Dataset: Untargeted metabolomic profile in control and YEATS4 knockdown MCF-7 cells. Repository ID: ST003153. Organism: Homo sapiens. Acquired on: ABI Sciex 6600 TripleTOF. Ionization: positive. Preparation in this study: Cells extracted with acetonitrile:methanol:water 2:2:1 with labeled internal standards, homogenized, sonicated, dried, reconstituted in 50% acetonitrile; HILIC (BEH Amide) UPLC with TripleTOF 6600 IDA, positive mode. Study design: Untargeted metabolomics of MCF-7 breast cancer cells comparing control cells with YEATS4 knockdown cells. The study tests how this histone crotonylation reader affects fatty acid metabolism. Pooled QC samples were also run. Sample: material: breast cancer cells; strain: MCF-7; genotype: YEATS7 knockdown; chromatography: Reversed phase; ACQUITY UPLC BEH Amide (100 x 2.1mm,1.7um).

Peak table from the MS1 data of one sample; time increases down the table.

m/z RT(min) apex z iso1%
668.102 0.34 5.8e3 1 43
666.085 0.34 1.6e3 - -
667.090 0.34 1.4e3 - -
473.975 0.36 9.9e3 - -
696.956 0.36 2.3e3 - -
251.992 0.36 1.5e3 - -
347.361 0.41 3.7e3 - -
84.054 0.41 2.0e3 - -
88.086 0.41 1.9e3 - -
327.053 0.41 1.7e3 - -
504.393 0.42 1.3e4 1 27
319.328 0.42 7.6e3 - -
487.364 0.42 7.4e3 - -
408.424 0.42 3.7e3 - -
497.362 0.42 3.6e3 - -
495.346 0.42 3.6e3 1 30
217.135 0.42 3.0e3 - -
416.323 0.42 2.3e3 - -
503.398 0.42 1.5e3 - -
114.105 0.42 1.4e3 - -
110.073 0.42 1.3e3 - -
380.388 0.43 8.9e3 - -
363.360 0.43 6.0e3 - -
460.357 0.43 5.1e3 - -
100.088 0.43 3.3e3 - -
224.006 0.43 3.3e3 - -
317.194 0.43 2.7e3 - -
225.215 0.43 2.1e3 - -
241.034 0.43 1.3e3 - -
367.385 0.44 1.0e4 1 27
265.039 0.44 9.8e3 - -
424.421 0.44 8.7e3 - -
536.239 0.44 6.4e3 - -
335.234 0.44 5.0e3 - -
452.458 0.44 3.9e3 - -
474.021 0.44 2.7e3 - -
538.238 0.44 2.3e3 1 36
684.296 0.44 1.8e3 - -
123.070 0.45 1.2e4 - -
369.130 0.45 9.3e3 - -
310.242 0.45 2.9e3 - -
74.069 0.45 2.8e3 - -
130.081 0.45 2.7e3 - -
208.197 0.45 2.0e3 - -
371.366 0.45 2.0e3 - -
247.127 0.45 1.7e3 - -
329.049 0.45 1.6e3 - -
119.049 0.45 1.5e3 - -
468.452 0.47 9.0e3 - -
610.268 0.47 4.1e3 1 60
482.470 0.47 1.3e3 - -
249.013 0.48 4.9e3 - -
647.547 0.48 3.4e3 - -
540.521 0.48 1.9e3 - -
798.618 0.48 1.4e3 - -
124.102 0.48 1.4e3 - -
512.483 0.49 2.9e3 - -
419.370 0.49 1.7e3 - -
209.161 0.54 1.2e4 - -
661.551 0.54 1.1e4 - -
447.278 0.54 1.1e4 - -
750.538 0.54 1.0e4 - -
292.214 0.54 9.7e3 - -
208.177 0.54 8.1e3 - -
358.263 0.54 6.4e3 - -
191.151 0.54 6.0e3 - -
806.551 0.54 6.0e3 - -
507.374 0.54 5.8e3 - -
287.287 0.54 5.8e3 - -
493.358 0.54 4.6e3 - -
247.251 0.55 8.3e3 - -
558.178 0.55 6.7e3 - -
417.353 0.55 5.5e3 1 36
163.154 0.55 5.4e3 - -
133.105 0.55 5.1e3 - -
125.100 0.55 4.8e3 - -
198.193 0.55 4.7e3 - -
149.137 0.55 2.5e3 - -
419.332 0.55 2.0e3 - -
109.104 0.56 1.1e4 - -
155.112 0.56 1.1e4 - -
438.395 0.56 9.9e3 - -
284.308 0.56 9.2e3 - -
217.113 0.56 8.2e3 1 20
265.261 0.56 7.2e3 - -
142.127 0.56 6.8e3 - -
107.089 0.56 2.5e3 - -
239.155 0.56 2.3e3 - -
329.021 0.56 2.0e3 - -
91.057 0.56 2.0e3 - -
272.978 0.56 2.0e3 - -
473.974 0.56 1.8e3 - -
93.071 0.56 1.6e3 - -
758.251 0.56 1.6e3 1 75
324.300 0.57 6.9e3 1 32
425.390 0.57 6.6e3 - -
348.301 0.57 5.1e3 - -
441.388 0.57 4.6e3 1 43
124.091 0.57 4.3e3 - -
334.323 0.57 3.8e3 - -
381.327 0.57 3.0e3 - -
613.210 0.57 1.6e3 - -
306.290 0.57 1.3e3 - -
294.253 0.58 8.5e3 - -
496.439 0.58 8.4e3 - -
270.254 0.58 5.8e3 - -
308.305 0.58 5.2e3 - -
537.188 0.58 4.2e3 - -
611.207 0.58 2.4e3 - -
135.084 0.59 1.0e4 - -
409.177 0.59 7.8e3 - -
295.127 0.59 7.6e3 - -
250.188 0.59 4.6e3 - -
95.088 0.59 2.4e3 - -
129.058 0.59 2.4e3 - -
369.184 0.60 1.2e4 - -
121.068 0.60 1.0e4 - -
522.257 0.60 1.0e4 1 29
278.260 0.60 6.7e3 - -
905.510 0.60 6.5e3 - -
940.574 0.60 6.3e3 1 49
695.532 0.60 5.2e3 1 48
922.561 0.60 4.4e3 1 64
214.187 0.60 3.9e3 - -
103.057 0.60 2.7e3 - -
370.349 0.60 2.1e3 - -
924.578 0.61 1.2e4 1 50
548.429 0.61 7.4e3 - -
384.786 0.61 6.9e3 - -
860.578 0.61 6.2e3 1 53
862.598 0.61 5.6e3 1 44
865.535 0.61 5.1e3 - -
938.561 0.61 3.7e3 - -
200.171 0.61 3.3e3 - -
897.599 0.61 3.0e3 - -
384.112 0.61 2.5e3 - -
858.563 0.61 2.4e3 - -
1002.615 0.61 1.9e3 - -
914.629 0.61 1.7e3 - -
916.571 0.61 1.5e3 - -
413.322 0.61 1.5e3 - -
445.385 0.61 1.4e3 - -
608.271 0.61 1.3e3 - -
483.271 0.61 1.3e3 - -
359.271 0.62 1.4e4 - -
415.336 0.62 1.2e4 1 40
122.100 0.62 6.9e3 - -
367.334 0.62 6.4e3 - -
353.318 0.62 4.9e3 - -
841.537 0.62 4.3e3 1 52
847.583 0.62 4.0e3 - -
902.595 0.62 1.7e3 - -
829.569 0.62 1.4e3 - -
819.553 0.63 1.3e4 1 51
836.578 0.63 1.0e4 1 46
878.591 0.63 8.3e3 1 48
649.545 0.63 5.6e3 - -
824.582 0.63 5.3e3 - -
876.575 0.63 3.7e3 - -
866.556 0.63 2.9e3 - -
807.549 0.63 2.9e3 - -
72.083 0.63 2.4e3 - -
834.555 0.63 2.3e3 1 66
826.548 0.63 1.7e3 - -
928.606 0.63 1.6e3 - -
896.594 0.63 1.4e3 - -
556.463 0.64 1.3e4 - -
795.549 0.64 1.0e4 1 42
831.531 0.64 8.1e3 1 56
775.523 0.64 8.1e3 1 50
812.575 0.64 7.2e3 - -
815.519 0.64 6.4e3 1 49
801.540 0.64 5.0e3 1 47
817.534 0.64 4.3e3 1 51
390.322 0.64 3.8e3 - -
814.589 0.64 3.1e3 - -
327.301 0.64 2.7e3 - -
351.303 0.64 2.5e3 - -
784.545 0.64 2.4e3 - -
827.555 0.64 2.2e3 1 73
276.242 0.64 1.4e3 - -
335.271 0.66 1.3e4 1 23
614.509 0.66 1.2e4 - -
785.545 0.66 9.1e3 - -
430.310 0.66 7.0e3 - -
414.317 0.66 6.5e3 - -
342.311 0.66 4.9e3 - -
777.537 0.66 4.8e3 1 47
251.195 0.66 4.6e3 - -
344.331 0.66 3.8e3 - -
184.067 0.66 3.1e3 - -
767.518 0.66 3.0e3 1 53
798.567 0.66 2.6e3 - -
779.552 0.66 1.8e3 - -
783.530 0.66 1.8e3 - -
600.492 0.67 1.2e4 - -
274.283 0.67 8.7e3 - -
283.238 0.67 6.0e3 - -
747.546 0.67 5.8e3 - -
769.533 0.67 5.7e3 1 55
757.513 0.67 3.5e3 - -
759.527 0.67 2.7e3 - -
150.032 0.67 2.5e3 - -
791.515 0.67 1.8e3 - -
774.569 0.67 1.8e3 - -
485.377 0.68 1.3e4 1 32
658.535 0.68 1.3e4 - -
378.280 0.68 1.2e4 - -
402.280 0.68 1.2e4 - -
175.092 0.68 1.1e4 - -
243.192 0.68 1.1e4 - -
287.423 0.68 8.0e3 - -
300.300 0.68 6.7e3 - -
368.332 0.68 4.6e3 1 30
739.560 0.68 3.0e3 - -
423.375 0.68 2.8e3 - -
303.245 0.68 2.8e3 - -
761.546 0.68 2.6e3 1 71
737.546 0.68 2.5e3 - -
247.105 0.68 2.3e3 - -
268.237 0.68 2.2e3 - -
476.331 0.68 2.1e3 - -
735.531 0.68 1.4e3 - -
323.269 0.68 1.3e3 - -
235.189 0.69 9.8e3 - -
229.041 0.69 9.7e3 - -
699.559 0.69 5.1e3 - -
309.253 0.69 4.6e3 - -
697.546 0.69 4.5e3 1 60
302.279 0.69 3.7e3 - -
611.212 0.69 3.6e3 - -
474.310 0.69 3.5e3 - -
358.253 0.69 2.7e3 - -
447.362 0.69 2.2e3 - -
147.060 0.69 2.1e3 - -
685.230 0.69 1.9e3 - -
263.248 0.69 1.8e3 - -
327.020 0.69 1.7e3 - -
759.253 0.69 1.7e3 - -
745.531 0.69 1.7e3 - -
475.302 0.69 1.7e3 - -
195.129 0.69 1.7e3 - -
760.254 0.69 1.4e3 - -
144.085 0.69 1.4e3 - -
518.387 0.69 1.4e3 - -
298.285 0.70 1.4e4 - -
428.329 0.70 8.1e3 - -
643.434 0.70 8.0e3 - -
677.576 0.70 6.7e3 - -
265.013 0.70 6.3e3 - -
310.213 0.70 6.2e3 - -
336.268 0.70 5.9e3 - -
675.557 0.70 5.3e3 - -
391.299 0.70 5.1e3 - -
280.273 0.70 4.4e3 - -
324.268 0.70 4.3e3 - -
281.258 0.70 3.1e3 - -
119.038 0.70 2.8e3 - -
673.545 0.70 2.6e3 - -
515.434 0.70 2.1e3 - -
223.984 0.70 1.7e3 - -
448.305 0.70 1.4e3 - -
292.237 0.70 1.3e3 - -
203.147 0.71 7.4e3 - -
695.535 0.71 6.5e3 - -
167.039 0.71 4.8e3 - -
250.997 0.71 4.5e3 - -
283.128 0.71 4.4e3 - -
334.251 0.71 1.9e3 - -
329.017 0.71 1.7e3 - -
723.538 0.72 9.0e3 1 28
621.514 0.72 8.4e3 - -
180.108 0.72 8.2e3 - -
191.088 0.72 7.5e3 - -
174.084 0.72 6.0e3 - -
688.550 0.72 5.9e3 - -
647.529 0.72 3.7e3 - -
88.078 0.72 3.4e3 - -
329.266 0.72 2.6e3 - -
589.384 0.72 2.1e3 - -
186.120 0.72 1.8e3 - -
148.043 0.72 1.7e3 - -
651.561 0.73 8.6e3 1 44
137.065 0.73 7.8e3 - -
589.544 0.73 7.2e3 - -
769.531 0.73 6.4e3 - -
571.496 0.73 2.9e3 - -
417.351 0.73 2.7e3 - -
596.498 0.73 1.3e3 - -
771.548 0.75 8.2e3 - -
563.524 0.75 8.1e3 - -
146.064 0.75 5.8e3 - -
561.511 0.75 3.9e3 - -
100.078 0.75 3.5e3 - -
732.574 0.75 3.4e3 - -
741.501 0.75 2.9e3 - -
736.543 0.75 2.6e3 - -
187.069 0.75 1.9e3 - -
223.105 0.75 1.7e3 - -
166.091 0.75 1.3e3 - -
108.058 0.76 1.3e4 - -
208.177 0.76 7.4e3 - -
81.047 0.76 5.4e3 - -
237.204 0.76 3.2e3 - -
122.075 0.76 1.9e3 - -
419.332 0.76 1.5e3 - -
280.174 0.76 1.5e3 - -
132.048 0.77 7.4e3 - -
158.064 0.77 6.3e3 - -
84.046 0.77 5.0e3 - -
142.127 0.77 2.8e3 - -
898.643 0.77 1.6e3 - -
134.085 0.79 5.1e3 - -
116.074 0.79 5.0e3 - -
111.058 0.79 2.7e3 - -
828.585 0.80 1.0e4 - -
822.638 0.80 1.0e4 1 42
818.602 0.80 1.0e4 1 70
230.256 0.80 7.2e3 - -
763.543 0.80 6.9e3 - -
848.653 0.80 6.5e3 1 57
272.269 0.80 6.3e3 1 25
826.569 0.80 5.0e3 1 64
286.285 0.80 3.1e3 - -
362.339 0.81 1.2e4 - -
802.569 0.81 8.9e3 1 61
798.630 0.81 7.5e3 - -
814.660 0.81 5.4e3 - -
776.550 0.81 4.9e3 - -
800.649 0.81 4.9e3 - -
891.703 0.81 2.7e3 1 75
597.511 0.81 2.6e3 - -
214.187 0.81 2.0e3 - -
742.567 0.82 9.7e3 1 43
777.554 0.82 4.0e3 - -
712.522 0.82 3.1e3 - -
684.230 0.82 2.5e3 - -
261.136 0.82 2.0e3 - -
710.502 0.82 2.0e3 - -
72.046 0.82 1.6e3 - -
301.151 0.82 1.6e3 - -
868.618 0.82 1.6e3 - -
721.587 0.83 4.8e3 - -
756.269 0.83 2.9e3 - -
749.615 0.83 2.5e3 - -
265.122 0.83 2.4e3 - -
845.599 0.83 1.6e3 - -
89.073 0.84 1.8e3 - -
327.018 0.85 1.4e3 - -
83.012 0.87 2.8e3 - -
499.331 0.87 1.3e3 - -
96.046 0.88 9.8e3 - -
122.688 0.88 6.4e3 - -
106.031 0.88 5.9e3 - -
105.048 0.88 5.7e3 - -
230.100 0.88 3.5e3 1 18
612.204 0.88 2.5e3 1 47
280.274 0.88 2.2e3 - -
498.324 0.88 1.9e3 - -
144.085 0.88 1.7e3 - -
123.687 0.88 1.4e3 - -
180.082 0.88 1.3e3 - -
346.038 0.89 1.7e3 - -
394.303 0.90 3.8e3 - -
169.139 0.90 3.1e3 - -
99.058 0.90 1.6e3 - -
372.335 0.90 1.4e3 - -
537.186 0.91 4.1e3 - -
538.184 0.91 2.5e3 - -
539.185 0.91 1.5e3 - -
173.078 0.91 1.4e3 - -
279.103 0.92 7.3e3 1 31
108.058 0.92 7.2e3 - -
536.186 0.92 6.5e3 - -
81.047 0.92 5.0e3 - -
286.320 0.92 4.8e3 - -
195.129 0.92 4.5e3 - -
371.330 0.92 2.7e3 - -
612.208 0.92 2.4e3 - -
171.155 0.92 1.5e3 - -
130.069 0.93 9.8e3 - -
301.306 0.93 2.6e3 - -
79.023 0.95 2.4e3 - -
218.219 0.96 6.5e3 1 18
610.208 0.96 4.6e3 - -
538.186 0.96 2.5e3 - -
282.290 0.97 1.3e4 1 20
300.301 0.98 1.1e4 - -
391.298 0.98 1.6e3 - -
279.170 0.99 7.9e3 - -
262.248 0.99 3.2e3 - -
164.098 0.99 1.7e3 - -
306.276 0.99 1.5e3 - -
298.285 1.00 4.5e3 1 31
280.275 1.00 4.2e3 1 25
220.115 1.00 1.6e3 - -
239.157 1.01 8.9e3 - -
208.175 1.01 4.3e3 1 22
247.103 1.02 1.5e3 - -
247.101 1.03 1.6e3 - -
